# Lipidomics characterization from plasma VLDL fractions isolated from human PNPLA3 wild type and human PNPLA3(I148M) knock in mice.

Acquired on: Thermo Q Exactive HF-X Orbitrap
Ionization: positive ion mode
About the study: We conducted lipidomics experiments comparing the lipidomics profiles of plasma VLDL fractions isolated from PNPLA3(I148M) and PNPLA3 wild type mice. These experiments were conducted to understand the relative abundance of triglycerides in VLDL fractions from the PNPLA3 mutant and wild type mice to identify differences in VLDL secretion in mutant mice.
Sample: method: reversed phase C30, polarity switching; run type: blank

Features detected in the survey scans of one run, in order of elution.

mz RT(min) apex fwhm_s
283.2127 13.77 1.4e5 34
798.7200 13.77 1.4e5 11
392.2874 13.77 1.2e5 4
252.1445 13.78 1.8e5 49
207.0853 13.78 1.7e5 82
265.2385 13.78 1.4e5 7
338.2172 13.78 1.4e5 8
554.5330 13.78 1.3e5 18
229.1046 13.78 1.3e5 7
222.1347 13.78 1.2e5 9
455.3771 13.80 1.8e5 49
414.2694 13.80 1.7e5 67
673.5294 13.80 1.5e5 24
559.5565 13.80 1.2e5 7
507.4707 13.81 2.5e5 61
758.7130 13.81 1.8e5 16
251.1252 13.81 1.7e5 10
302.2335 13.81 1.6e5 120
726.6109 13.81 1.4e5 23
343.2242 13.81 1.4e5 37
245.1720 13.81 1.3e5 4
405.1254 13.81 1.3e5 10
280.0966 13.83 1.7e5 26
461.4465 13.83 1.5e5 16
496.3845 13.83 1.5e5 7
216.1457 13.83 1.3e5 8
695.6449 13.84 4.8e5 13
981.8590 13.84 1.8e5 23
772.7036 13.84 1.7e5 7
452.3579 13.84 1.7e5 22
313.1616 13.84 1.5e5 11
476.3064 13.84 1.4e5 14
308.2431 13.84 1.4e5 25
258.1560 13.84 1.3e5 18
256.1540 13.84 1.2e5 20
801.7205 13.86 3.0e5 15
309.2277 13.86 1.9e5 138
519.5243 13.87 1.5e5 10
318.3001 13.87 1.2e5 6
430.3641 13.87 1.2e5 6
